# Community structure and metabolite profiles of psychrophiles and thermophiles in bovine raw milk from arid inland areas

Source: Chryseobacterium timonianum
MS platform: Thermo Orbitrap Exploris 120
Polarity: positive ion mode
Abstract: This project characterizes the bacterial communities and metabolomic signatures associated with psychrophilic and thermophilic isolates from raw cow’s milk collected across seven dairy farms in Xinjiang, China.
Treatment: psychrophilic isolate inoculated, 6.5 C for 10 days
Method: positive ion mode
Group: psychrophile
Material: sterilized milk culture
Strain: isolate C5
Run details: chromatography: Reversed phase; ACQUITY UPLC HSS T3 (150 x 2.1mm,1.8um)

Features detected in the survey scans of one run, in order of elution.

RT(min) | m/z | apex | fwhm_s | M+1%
0.02 | 262.9189 | 4.9e4 | 2 | -
0.02 | 112.5202 | 1.4e5 | 3 | -
0.02 | 101.0119 | 1.4e5 | 2 | -
0.02 | 113.9577 | 1.2e5 | 2 | -
0.03 | 102.0131 | 6.5e4 | 1 | -
0.03 | 199.9494 | 5.9e4 | 2 | -
0.03 | 283.4220 | 5.3e4 | 2 | -
0.03 | 390.8390 | 5.9e4 | 2 | -
0.03 | 212.9577 | 5.2e4 | 6 | -
0.03 | 247.4686 | 4.9e4 | 3 | -
0.03 | 303.9350 | 4.8e4 | 3 | -
0.07 | 112.5200 | 1.5e5 | 2 | -
0.08 | 125.9645 | 1.7e5 | 2 | -
0.09 | 181.9966 | 1.3e5 | 8 | 29
0.09 | 121.9665 | 1.3e5 | 2 | -
0.11 | 125.9645 | 2.1e5 | 3 | 11
0.12 | 112.5202 | 2.1e5 | 5 | -
0.12 | 158.9527 | 5.1e4 | 2 | -
0.13 | 249.9140 | 1.6e5 | 11 | -
0.14 | 158.9729 | 9.6e4 | 15 | -
0.14 | 285.4192 | 5.7e4 | 4 | -
0.15 | 119.5282 | 2.0e5 | 17 | -
0.15 | 158.9530 | 7.9e4 | 3 | -
0.15 | 158.9863 | 2.7e5 | 17 | -
0.15 | 125.9645 | 1.8e5 | 2 | -
0.15 | 165.9913 | 7.2e4 | 14 | -
0.15 | 275.8998 | 5.4e4 | 7 | -
0.15 | 112.0233 | 5.2e4 | 9 | -
0.15 | 118.9677 | 5.1e4 | 19 | -
0.15 | 420.7891 | 4.9e4 | 4 | -
0.15 | 124.9648 | 4.9e4 | 14 | -
0.16 | 163.9655 | 1.7e5 | 26 | -
0.16 | 114.0168 | 1.3e5 | 14 | -
0.16 | 301.8892 | 1.1e5 | 24 | -
0.16 | 308.8884 | 1.6e5 | 19 | -
0.16 | 102.5088 | 1.5e5 | 16 | -
0.16 | 132.5316 | 5.5e4 | 6 | -
0.17 | 306.8929 | 3.7e5 | 20 | -
0.17 | 317.9009 | 1.0e5 | 21 | -
0.17 | 299.8903 | 9.5e4 | 16 | -
0.17 | 267.3852 | 4.7e4 | 11 | -
0.17 | 246.3709 | 6.3e4 | 6 | -
0.17 | 303.8949 | 5.0e4 | 17 | -
0.18 | 273.8940 | 8.7e4 | 20 | -
0.18 | 265.8869 | 6.2e4 | 10 | -
0.18 | 200.0007 | 5.5e4 | 6 | -
0.18 | 112.5201 | 1.8e5 | 7 | -
0.18 | 119.9574 | 1.1e5 | 18 | -
0.18 | 110.5188 | 5.0e4 | 4 | -
0.18 | 408.7887 | 5.0e4 | 13 | -
0.18 | 278.8979 | 3.2e5 | 20 | -
0.18 | 158.9533 | 1.1e5 | 5 | -
0.18 | 117.9800 | 8.6e4 | 21 | -
0.18 | 280.8687 | 6.3e4 | 3 | -
0.19 | 133.9750 | 2.0e5 | 16 | -
0.19 | 254.9500 | 7.6e4 | 29 | -
0.19 | 291.3790 | 6.9e4 | 9 | -
0.19 | 570.7146 | 6.4e4 | 9 | -
0.19 | 295.9196 | 5.4e4 | 13 | -
0.19 | 160.9602 | 5.4e4 | 30 | -
0.19 | 250.3974 | 5.1e4 | 12 | -
0.19 | 286.9071 | 1.5e5 | 14 | -
0.19 | 125.9644 | 1.5e5 | 2 | -
0.19 | 280.8931 | 1.3e5 | 17 | -
0.19 | 101.0101 | 1.2e5 | 8 | -
0.19 | 102.0133 | 7.7e4 | 2 | -
0.19 | 168.4726 | 5.4e4 | 9 | -
0.20 | 283.3712 | 1.0e5 | 12 | -
0.20 | 494.8130 | 1.0e5 | 23 | -
0.20 | 148.9712 | 6.9e4 | 8 | -
0.20 | 154.4751 | 6.1e4 | 7 | -
0.20 | 170.4698 | 5.6e4 | 7 | -
0.21 | 284.9117 | 3.4e5 | 18 | -
0.21 | 217.9991 | 2.6e5 | 20 | -
0.21 | 283.9116 | 1.2e5 | 27 | -
0.21 | 270.8873 | 1.0e5 | 22 | -
0.21 | 170.0970 | 5.0e4 | 14 | -
0.21 | 401.8397 | 4.7e4 | 3 | -
0.21 | 116.9722 | 1.3e5 | 20 | -
0.21 | 174.9574 | 7.8e4 | 12 | -
0.21 | 160.9840 | 4.8e4 | 18 | -
0.22 | 125.9644 | 1.2e5 | 4 | -
0.22 | 256.9169 | 6.6e4 | 10 | -
0.22 | 292.3766 | 2.1e5 | 9 | -
0.22 | 190.0041 | 2.0e5 | 22 | -
0.22 | 259.4027 | 1.6e5 | 8 | -
0.22 | 278.4110 | 6.9e4 | 8 | -
0.22 | 285.9113 | 6.6e4 | 14 | -
0.23 | 261.8955 | 1.6e5 | 22 | -
0.23 | 111.9847 | 1.3e5 | 23 | -
0.23 | 243.8847 | 1.1e5 | 19 | -
0.23 | 158.9538 | 9.8e4 | 5 | -
0.23 | 250.9142 | 5.5e4 | 11 | -
0.24 | 169.9779 | 3.3e5 | 27 | -
0.24 | 147.9709 | 1.1e5 | 17 | -
0.24 | 259.8875 | 9.9e4 | 20 | -
0.24 | 136.4628 | 5.7e4 | 3 | -
0.25 | 253.9084 | 1.4e5 | 20 | -
0.25 | 197.9930 | 1.1e5 | 24 | -
0.25 | 148.9588 | 8.4e4 | 13 | -
0.25 | 188.9610 | 5.4e4 | 29 | -
0.25 | 325.3483 | 5.1e4 | 5 | -
0.25 | 266.8842 | 1.7e5 | 11 | -
0.25 | 255.3764 | 1.5e5 | 16 | -
0.25 | 280.9163 | 9.5e4 | 21 | -
0.25 | 254.9162 | 6.9e4 | 15 | -
0.25 | 353.8341 | 6.3e4 | 13 | -
0.26 | 169.9982 | 1.7e5 | 20 | -
0.26 | 242.8846 | 9.2e4 | 22 | -
0.26 | 263.8911 | 6.8e4 | 18 | -
0.26 | 101.0121 | 2.1e5 | 19 | -
0.26 | 208.4204 | 5.6e4 | 7 | -
0.27 | 158.9533 | 1.1e5 | 8 | -
0.27 | 108.5178 | 6.1e4 | 12 | -
0.27 | 138.9913 | 4.9e4 | 15 | -
0.28 | 174.9771 | 1.9e5 | 26 | -
0.28 | 131.9701 | 5.4e4 | 20 | -
0.28 | 227.9835 | 1.7e5 | 27 | -
0.28 | 160.9660 | 1.1e5 | 31 | -
0.28 | 131.9672 | 7.0e4 | 22 | -
0.29 | 145.9300 | 1.1e5 | 31 | -
0.29 | 270.9107 | 5.2e4 | 10 | -
0.29 | 102.0133 | 6.1e4 | 18 | -
0.30 | 146.9618 | 1.6e5 | 24 | -
0.30 | 112.5202 | 1.4e5 | 5 | -
0.30 | 125.9645 | 9.8e4 | 12 | -
0.30 | 135.9925 | 7.4e4 | 23 | -
0.30 | 217.0038 | 9.9e4 | 21 | -
0.30 | 370.8362 | 1.3e5 | 21 | -
0.30 | 260.8955 | 7.8e4 | 12 | -
0.30 | 376.8230 | 7.0e4 | 9 | -
0.30 | 149.9777 | 6.1e4 | 22 | -
0.31 | 115.9722 | 6.1e4 | 23 | -
0.32 | 107.9507 | 7.7e4 | 27 | -
0.32 | 150.4579 | 5.6e4 | 5 | -
0.32 | 189.0088 | 6.5e4 | 13 | -
0.33 | 239.8896 | 8.1e4 | 28 | -
0.33 | 257.9002 | 7.0e4 | 26 | -
0.34 | 128.9714 | 1.9e5 | 31 | -
0.34 | 112.9765 | 1.3e5 | 30 | -
0.34 | 256.8924 | 8.9e4 | 20 | -
0.36 | 159.9652 | 4.4e5 | 31 | -
0.36 | 135.9457 | 1.9e5 | 30 | -
0.36 | 133.9750 | 1.6e5 | 12 | -
0.36 | 194.9830 | 1.1e5 | 24 | -
0.36 | 158.9706 | 1.2e5 | 32 | -
0.37 | 236.9394 | 1.5e5 | 31 | -
0.37 | 181.9515 | 7.3e4 | 27 | -
0.37 | 184.9615 | 2.8e5 | 31 | -
0.37 | 175.9771 | 6.2e4 | 24 | -
0.37 | 115.9751 | 5.5e4 | 18 | -
0.38 | 238.9284 | 6.3e4 | 19 | -
0.39 | 159.9621 | 2.5e5 | 31 | -
0.39 | 286.8824 | 1.0e5 | 25 | -
0.39 | 114.9673 | 9.5e4 | 12 | -
0.40 | 112.5201 | 8.3e4 | 2 | -
0.40 | 281.8765 | 6.7e4 | 11 | -
0.40 | 263.8661 | 5.7e4 | 17 | -
0.40 | 512.8236 | 6.6e4 | 14 | -
0.41 | 163.9408 | 2.6e5 | 31 | -
0.41 | 117.9349 | 2.5e5 | 31 | -
0.41 | 321.8953 | 8.4e4 | 22 | -
0.42 | 158.9532 | 9.8e4 | 15 | -
0.42 | 235.8712 | 5.7e4 | 14 | -
0.43 | 112.5200 | 9.4e4 | 4 | -
0.45 | 101.0120 | 1.3e5 | 2 | -
0.46 | 267.9026 | 5.4e4 | 7 | -
0.47 | 158.9547 | 1.1e5 | 4 | -
0.47 | 293.8560 | 6.0e4 | 23 | -
0.50 | 112.5199 | 5.8e4 | 1 | -
0.51 | 101.0117 | 8.4e4 | 2 | -
0.52 | 101.5090 | 2.1e5 | 4 | -
0.54 | 178.1232 | 6.8e4 | 22 | -
0.54 | 139.9827 | 4.2e5 | 24 | -
0.54 | 167.9777 | 1.8e5 | 25 | -
0.56 | 125.9644 | 5.6e4 | 4 | -
0.56 | 158.9548 | 7.2e4 | 7 | -
0.56 | 102.0133 | 5.9e4 | 7 | -
0.56 | 324.2180 | 5.1e4 | 13 | -
0.57 | 111.9687 | 2.1e5 | 8 | -
0.59 | 140.9825 | 5.0e4 | 16 | -
0.61 | 112.0183 | 4.4e5 | 2 | -
0.61 | 101.5090 | 2.1e5 | 6 | -
0.62 | 181.9966 | 5.0e4 | 3 | -
0.62 | 170.4885 | 9.5e4 | 5 | -
0.62 | 125.9646 | 9.2e4 | 5 | -
0.64 | 129.9794 | 4.4e5 | 1 | -
0.64 | 255.9389 | 3.3e5 | 1 | -
0.64 | 251.9618 | 1.8e5 | 3 | -
0.64 | 228.9457 | 1.5e5 | 3 | -
0.64 | 252.9590 | 1.0e5 | 4 | -
0.64 | 263.9478 | 7.2e4 | 3 | -
0.64 | 262.9138 | 5.2e4 | 2 | -
0.64 | 249.9265 | 2.6e5 | 4 | -
0.64 | 148.0278 | 1.8e5 | 3 | -
0.64 | 296.9662 | 1.3e5 | 1 | -
0.64 | 235.9528 | 1.2e5 | 3 | -
0.64 | 164.0674 | 1.0e5 | 3 | -
0.64 | 229.9430 | 8.9e4 | 4 | -
0.64 | 307.8909 | 7.8e4 | 4 | -
